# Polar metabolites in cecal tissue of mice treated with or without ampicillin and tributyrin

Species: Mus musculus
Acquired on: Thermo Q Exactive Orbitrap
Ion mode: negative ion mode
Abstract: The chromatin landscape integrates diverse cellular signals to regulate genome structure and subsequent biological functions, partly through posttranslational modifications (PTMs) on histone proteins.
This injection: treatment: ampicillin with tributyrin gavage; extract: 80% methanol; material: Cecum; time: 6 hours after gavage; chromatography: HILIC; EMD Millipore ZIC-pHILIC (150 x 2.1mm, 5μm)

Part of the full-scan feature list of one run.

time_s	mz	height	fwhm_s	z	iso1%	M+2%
943	809.258	5.1e4	17	-	-	-
945	304.044	1.5e5	11	1	13	-
945	455.085	4.9e5	31	1	17	4
945	455.152	1.4e5	19	1	20	-
945	454.089	1.3e5	33	-	-	-
945	499.109	7.6e4	15	1	19	-
945	683.162	6.9e4	13	1	27	-
945	554.115	5.1e4	11	-	-	-
947	209.030	3.5e5	113	-	-	-
947	346.055	1.1e5	11	-	-	-
947	367.065	5.1e4	19	-	-	-
947	689.192	1.9e5	13	1	22	6
947	478.091	1.8e5	17	-	-	-
947	452.135	1.6e5	17	1	21	-
947	445.052	9.9e4	11	1	11	-
947	869.172	8.4e4	11	1	26	-
947	847.190	8.0e4	11	-	-	-
949	274.105	1.8e5	15	1	9	-
949	453.070	2.2e5	33	-	-	-
949	472.063	1.4e5	15	1	12	5
949	446.119	9.0e4	13	1	16	-
949	452.073	5.8e4	26	-	-	-
951	247.039	7.7e4	19	-	-	-
951	186.041	7.0e4	19	-	-	-
951	371.019	5.0e4	13	-	-	-
951	837.229	2.7e5	13	1	33	11
951	663.049	1.0e5	17	1	23	7
951	537.017	9.8e4	11	1	10	-
951	515.034	7.6e4	11	-	-	-
952	381.044	2.8e5	17	1	11	-
952	229.012	2.5e5	15	-	-	-
952	118.051	2.4e5	10	-	-	-
952	103.999	1.9e5	66	-	-	-
952	197.003	1.7e5	15	-	-	-
952	211.025	1.4e5	30	1	10	-
952	142.051	1.2e5	43	-	-	-
952	238.994	7.7e4	15	-	-	-
952	270.932	5.4e4	15	-	-	-
953	470.038	8.1e4	13	1	13	-
954	111.009	4.6e5	15	1	6	-
954	300.049	1.6e5	32	-	-	-
954	105.019	1.1e5	10	-	-	-
954	203.067	6.4e4	19	-	-	-
954	253.056	5.1e4	17	-	-	-
956	298.024	4.2e5	23	-	-	-
956	107.036	1.7e5	12	-	-	-
956	132.057	6.5e4	8	-	-	-
956	154.999	5.9e4	15	-	-	-
956	145.052	5.6e4	21	-	-	-
956	249.007	5.3e4	19	-	-	-
957	598.037	1.1e5	11	1	17	-
957	537.104	9.1e4	17	1	20	10
957	620.020	5.2e4	11	1	17	-
958	323.029	4.2e5	15	1	11	3
958	159.030	1.9e5	19	-	-	-
958	316.034	1.5e5	21	1	10	-
958	202.036	5.5e4	17	-	-	-
959	515.056	7.0e4	13	1	18	-
960	84.009	3.6e5	101	-	-	-
960	258.038	2.6e5	13	-	-	-
960	118.051	2.1e5	95	-	-	-
960	122.025	1.4e5	99	-	-	-
960	290.034	1.1e5	17	-	-	-
960	166.015	1.1e5	17	-	-	-
960	853.053	8.0e4	11	1	30	-
960	448.005	6.6e4	11	-	-	-
960	587.124	5.9e4	13	1	17	-
962	341.004	1.0e5	11	-	-	-
962	681.141	1.6e5	10	1	24	6
962	549.133	1.2e5	11	1	19	-
962	613.052	1.0e5	24	1	31	15
962	493.027	8.3e4	9	1	13	-
962	541.160	8.0e4	25	1	31	-
962	784.134	7.9e4	11	1	30	-
962	461.078	7.0e4	15	-	-	-
962	656.136	6.5e4	11	1	26	-
962	567.142	6.3e4	11	-	-	-
962	659.041	6.1e4	11	1	19	-
962	616.150	5.0e4	13	-	-	-
964	189.052	7.0e4	13	-	-	-
964	260.089	5.7e4	13	-	-	-
964	637.059	2.7e5	13	1	18	5
964	715.217	2.2e5	11	1	28	8
964	575.128	2.0e5	17	1	24	7
964	557.117	1.6e5	19	-	-	-
964	560.152	5.9e4	17	-	-	-
966	168.991	3.9e5	15	-	-	-
966	171.041	3.8e5	15	1	6	-
966	253.050	5.6e4	17	-	-	-
966	361.018	5.6e4	13	-	-	-
966	338.989	5.3e4	11	-	-	-
966	602.163	2.7e5	17	-	-	-
966	573.112	2.4e5	15	1	14	-
966	561.148	2.1e5	17	1	20	5
966	722.206	1.9e5	13	-	-	-
966	779.176	1.1e5	11	1	28	10
966	714.198	8.7e4	17	-	-	-
966	848.095	8.3e4	11	1	23	-
966	582.135	8.1e4	11	1	22	-
966	572.116	6.1e4	19	-	-	-
968	224.023	4.1e5	17	1	11	-
968	124.007	1.9e5	34	-	-	-
968	568.140	4.3e5	13	1	16	4
968	464.081	6.6e4	15	1	16	-
968	865.118	5.9e4	13	1	22	-
970	421.065	1.7e5	13	-	-	-
970	286.003	1.6e5	15	-	-	-
970	232.010	7.7e4	19	-	-	-
970	227.023	6.0e4	13	-	-	-
970	289.995	5.6e4	13	-	-	-
970	632.101	5.0e5	13	1	17	6
970	843.137	2.6e5	11	1	20	7
970	725.160	1.9e5	15	1	31	10
970	601.108	9.4e4	15	1	28	-
970	501.031	7.9e4	13	-	-	-
970	529.061	7.3e4	15	1	19	-
970	654.083	6.3e4	15	-	-	-
970	817.109	5.3e4	13	1	26	-
971	294.083	4.8e5	28	-	-	-
971	120.981	4.8e5	13	-	-	-
971	75.009	3.6e5	106	-	-	-
971	72.993	2.1e5	19	-	-	-
971	80.963	5.7e4	15	-	-	-
972	460.086	5.6e4	15	-	-	-
973	359.062	3.6e5	20	-	-	-
973	178.978	6.3e4	75	-	-	-
974	605.118	2.4e5	19	-	-	-
974	552.145	1.9e5	15	1	16	6
974	623.204	1.1e5	20	1	31	9
974	534.093	9.9e4	13	1	23	-
974	662.158	9.7e4	19	1	30	10
974	577.199	9.4e4	20	1	25	-
974	773.120	7.2e4	11	1	20	-
974	562.083	6.6e4	13	-	-	-
974	604.123	6.5e4	19	-	-	-
974	769.111	5.2e4	13	1	27	-
974	601.140	5.2e4	17	-	-	-
975	90.028	2.3e5	101	-	-	-
975	105.019	1.2e5	54	-	-	-
975	341.109	1.1e5	20	-	-	-
975	163.040	8.7e4	20	-	-	-
975	295.086	7.0e4	26	-	-	-
975	278.034	6.9e4	22	-	-	-
975	219.978	5.3e4	13	-	-	-
975	260.016	5.0e4	28	-	-	-
975	558.077	2.4e5	11	1	18	-
975	559.133	1.3e5	19	1	17	-
975	441.070	8.1e4	32	1	18	-
975	513.126	6.9e4	13	1	16	-
975	481.107	6.4e4	17	-	-	-
977	387.115	4.5e5	17	1	16	-
977	84.009	3.4e5	7	-	-	-
977	222.008	1.2e5	17	-	-	-
977	360.065	6.4e4	19	-	-	-
977	113.055	6.0e4	47	-	-	-
977	86.025	5.5e4	34	-	-	-
977	120.012	5.4e4	23	-	-	-
979	243.027	3.9e5	17	-	-	-
979	146.028	1.8e5	22	-	-	-
979	189.004	7.5e4	15	-	-	-
979	191.997	6.7e4	13	-	-	-
979	348.044	5.9e4	15	-	-	-
979	470.152	1.1e5	17	1	20	6
979	561.091	5.8e4	15	-	-	-
979	488.059	5.7e4	13	1	15	-
981	115.044	4.0e5	22	-	-	-
981	194.025	1.0e5	19	-	-	-
981	71.054	5.5e4	20	-	-	-
981	482.128	2.8e5	13	-	-	-
981	532.135	7.7e4	15	1	40	-
982	239.034	8.6e4	15	-	-	-
982	84.046	7.9e4	24	-	-	-
982	281.031	7.8e4	19	-	-	-
982	145.052	6.5e4	8	-	-	-
983	502.178	1.0e5	23	-	-	-
984	207.999	6.4e4	19	-	-	-
984	57.034	6.0e4	28	-	-	-
985	806.235	2.9e5	15	1	30	10
985	467.092	1.4e5	15	1	15	19
985	548.184	1.2e5	23	1	23	-
985	543.137	5.3e4	17	1	22	-
986	131.035	1.6e5	25	-	-	-
986	201.052	8.6e4	17	-	-	-
986	192.023	5.9e4	25	-	-	-
987	476.086	1.1e5	15	1	18	-
987	494.096	8.2e4	21	-	-	-
988	113.024	1.7e5	17	-	-	-
988	399.046	1.5e5	19	-	-	-
988	276.084	6.0e4	13	-	-	-
988	231.028	5.5e4	17	-	-	-
990	319.115	2.6e5	12	1	11	-
990	228.063	6.7e4	19	-	-	-
990	233.078	5.4e4	12	-	-	-
992	126.031	2.4e5	213	-	-	-
992	291.072	1.4e5	17	1	14	-
992	318.029	7.4e4	13	-	-	-
992	160.025	7.1e4	17	-	-	-
992	246.073	5.1e4	25	-	-	-
992	644.182	7.5e4	17	1	25	9
996	229.012	4.4e5	23	-	-	-
